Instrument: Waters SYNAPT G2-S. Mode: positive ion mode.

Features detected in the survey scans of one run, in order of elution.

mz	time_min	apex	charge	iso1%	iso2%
199.181	3.34	1.2e2	-	-	-
187.127	3.35	1.0e2	-	-	-
139.051	3.35	7.4e1	-	-	-
156.077	3.40	9.9e1	-	-	-
84.002	3.40	7.8e1	-	-	-
84.997	3.40	2.4e2	-	-	-
111.092	3.41	2.9e2	-	-	-
101.009	3.41	2.3e2	-	-	-
170.130	3.42	2.2e2	-	-	-
301.076	3.42	1.2e2	-	-	-
220.113	3.42	9.1e1	-	-	-
132.103	3.42	8.5e1	-	-	-
171.151	3.43	3.3e2	-	-	-
172.943	3.43	2.2e2	-	-	-
257.970	3.43	1.4e2	-	-	-
262.980	3.43	1.4e2	-	-	-
170.099	3.44	1.7e2	-	-	-
158.996	3.44	1.6e2	-	-	-
104.993	3.44	1.2e2	-	-	-
296.959	3.45	8.4e1	-	-	-
149.025	3.45	2.6e2	-	-	-
161.097	3.45	2.0e2	-	-	-
163.040	3.45	1.1e2	-	-	-
125.028	3.46	1.4e2	-	-	-
242.950	3.47	1.0e2	-	-	-
179.106	3.47	8.6e1	-	-	-
159.060	3.47	8.2e1	-	-	-
126.022	3.48	3.5e2	-	-	-
99.980	3.49	2.1e2	-	-	-
241.991	3.49	1.1e2	-	-	-
128.954	3.50	2.7e2	-	-	-
142.035	3.50	1.6e2	-	-	-
102.969	3.52	2.3e2	-	-	-
240.985	3.52	2.6e2	-	-	-
384.570	3.52	7.1e1	-	-	-
195.120	3.53	8.0e1	-	-	-
104.992	3.54	1.5e2	-	-	-
132.102	3.54	6.4e1	-	-	-
136.932	3.55	3.4e2	-	-	-
83.999	3.56	1.4e2	-	-	-
156.965	3.56	5.0e1	-	-	-
214.955	3.59	3.3e2	-	-	-
149.024	3.59	2.5e2	-	-	-
338.968	3.59	1.9e2	-	-	-
198.976	3.59	1.8e2	-	-	-
170.098	3.60	1.5e2	-	-	-
133.066	3.60	1.5e2	-	-	-
70.066	3.60	1.0e2	-	-	-
210.112	3.61	2.3e2	-	-	-
84.997	3.61	1.7e2	-	-	-
134.942	3.61	8.1e1	-	-	-
165.051	3.61	4.5e1	-	-	-
180.977	3.63	9.2e1	-	-	-
157.044	3.63	2.8e2	-	-	-
159.059	3.63	1.3e2	-	-	-
116.987	3.63	1.3e2	-	-	-
182.191	3.63	7.5e1	-	-	-
126.023	3.64	2.4e2	-	-	-
128.954	3.65	2.1e2	-	-	-
125.028	3.65	1.9e2	-	-	-
135.046	3.66	5.7e1	-	-	-
111.092	3.66	2.6e2	-	-	-
84.996	3.70	2.4e2	-	-	-
182.190	3.70	1.0e2	-	-	-
177.129	3.70	1.7e2	-	-	-
508.004	3.70	1.6e2	-	-	-
195.123	3.70	6.2e1	-	-	-
219.059	3.71	1.2e2	-	-	-
170.096	3.71	1.2e2	-	-	-
130.934	3.72	1.1e2	-	-	-
180.978	3.73	9.0e1	-	-	-
261.127	3.73	1.3e2	-	-	-
129.103	3.73	9.5e1	-	-	-
403.539	3.74	3.0e2	-	-	-
126.022	3.74	1.8e2	-	-	-
187.127	3.75	2.0e2	-	-	-
149.026	3.75	1.2e2	-	-	-
385.066	3.76	1.6e2	-	-	-
222.113	3.76	1.3e2	-	-	-
768.122	3.77	2.9e2	-	-	-
161.098	3.77	1.8e2	-	-	-
149.024	3.80	2.6e2	-	-	-
122.060	3.80	2.2e2	-	-	-
128.954	3.81	1.7e2	-	-	-
414.528	3.81	1.4e2	-	-	-
164.129	3.81	9.5e1	-	-	-
139.052	3.81	6.2e1	-	-	-
104.992	3.82	1.4e2	-	-	-
769.120	3.82	1.2e2	-	-	-
172.944	3.82	3.2e2	-	-	-
136.932	3.82	2.6e2	-	-	-
132.101	3.82	1.5e2	-	-	-
199.179	3.82	1.4e2	-	-	-
197.127	3.82	1.2e2	-	-	-
99.979	3.85	2.2e2	-	-	-
200.972	3.87	8.6e1	-	-	-
384.564	3.88	3.3e2	-	-	-
142.036	3.88	1.8e2	-	-	-
116.988	3.88	6.2e1	-	-	-
768.113	3.90	1.8e2	-	-	-
89.072	3.90	9.8e1	-	-	-
102.969	3.91	1.1e2	-	-	-
508.006	3.91	2.1e2	-	-	-
280.090	3.91	2.0e2	-	-	-
161.097	3.91	1.7e2	-	-	-
104.993	3.91	7.5e1	-	-	-
159.059	3.93	2.1e2	-	-	-
182.188	3.93	1.6e2	-	-	-
403.540	3.94	2.0e2	-	-	-
83.999	3.94	1.4e2	-	-	-
126.078	3.94	1.4e2	-	-	-
105.033	3.94	6.4e1	-	-	-
187.145	3.95	1.9e2	-	-	-
261.128	3.96	1.1e2	-	-	-
214.956	3.96	2.9e2	-	-	-
391.286	3.97	6.3e1	-	-	-
99.979	4.00	2.3e2	-	-	-
143.020	4.00	1.2e2	-	-	-
180.982	4.00	1.1e2	-	-	-
170.097	4.02	1.3e2	-	-	-
130.933	4.02	1.0e2	-	-	-
135.043	4.05	1.3e2	-	-	-
403.535	4.05	8.1e1	-	-	-
200.975	4.06	1.8e2	-	-	-
142.122	4.06	6.9e1	-	-	-
171.148	4.07	2.7e2	-	-	-
177.128	4.07	1.4e2	-	-	-
198.976	4.08	1.3e2	-	-	-
142.036	4.09	2.5e2	-	-	-
197.130	4.10	3.1e2	-	-	-
125.026	4.10	2.7e2	-	-	-
426.576	4.10	1.5e2	-	-	-
136.932	4.11	1.7e2	-	-	-
183.111	4.13	1.6e2	-	-	-
338.965	4.13	1.3e2	-	-	-
175.054	4.14	9.0e1	-	-	-
102.969	4.15	2.1e2	-	-	-
104.993	4.15	1.7e2	-	-	-
83.999	4.16	1.3e2	-	-	-
126.022	4.17	2.1e2	-	-	-
301.076	4.17	1.1e2	-	-	-
84.996	4.17	1.0e2	-	-	-
161.097	4.18	1.6e2	-	-	-
261.129	4.18	1.1e2	-	-	-
121.040	4.21	7.5e1	-	-	-
183.114	4.22	2.5e2	-	-	-
150.114	4.25	3.4e2	-	-	-
413.268	4.26	1.6e2	-	-	-
202.180	4.26	9.6e1	-	-	-
161.096	4.27	1.2e2	-	-	-
768.612	4.27	1.1e2	-	-	-
101.009	4.28	1.8e2	-	-	-
122.060	4.28	1.4e2	-	-	-
140.004	4.32	2.4e2	-	-	-
768.111	4.32	2.2e2	-	-	-
405.565	4.32	1.3e2	-	-	-
767.622	4.33	2.1e2	-	-	-
102.969	4.34	3.0e2	-	-	-
432.574	4.34	2.7e2	1	31	-
142.035	4.34	1.6e2	-	-	-
132.103	4.34	1.4e2	-	-	-
112.922	4.35	7.0e1	-	-	-
510.078	4.36	1.6e2	-	-	-
171.150	4.37	2.4e2	-	-	-
768.129	4.37	2.0e2	-	-	-
116.987	4.37	1.6e2	-	-	-
157.043	4.39	1.4e2	-	-	-
427.076	4.39	1.1e2	-	-	-
154.933	4.39	9.4e1	-	-	-
296.955	4.42	9.6e1	-	-	-
562.606	4.43	3.0e2	-	-	-
759.222	4.43	1.2e2	-	-	-
338.969	4.44	2.0e2	-	-	-
508.002	4.44	1.9e2	-	-	-
403.540	4.46	1.3e2	-	-	-
152.107	4.46	8.9e1	-	-	-
150.113	4.47	3.6e2	-	-	-
99.979	4.47	1.9e2	-	-	-
429.039	4.47	1.7e2	-	-	-
187.144	4.48	3.0e2	-	-	-
159.058	4.48	2.0e2	-	-	-
579.123	4.48	1.1e2	-	-	-
260.959	4.49	1.4e2	-	-	-
296.959	4.49	8.3e1	-	-	-
172.944	4.51	2.0e2	-	-	-
157.045	4.51	2.3e2	-	-	-
136.931	4.54	2.3e2	-	-	-
338.966	4.54	1.3e2	-	-	-
84.996	4.54	1.3e2	-	-	-
113.950	4.54	8.1e1	-	-	-
214.955	4.55	3.3e2	-	-	-
261.126	4.55	1.3e2	-	-	-
241.989	4.55	1.0e2	-	-	-
157.976	4.56	1.7e2	-	-	-
426.574	4.56	2.3e2	-	-	-
183.112	4.57	3.4e2	-	-	-
170.130	4.57	2.3e2	-	-	-
240.990	4.57	1.8e2	-	-	-
768.128	4.59	1.3e2	-	-	-
161.097	4.60	2.1e2	-	-	-
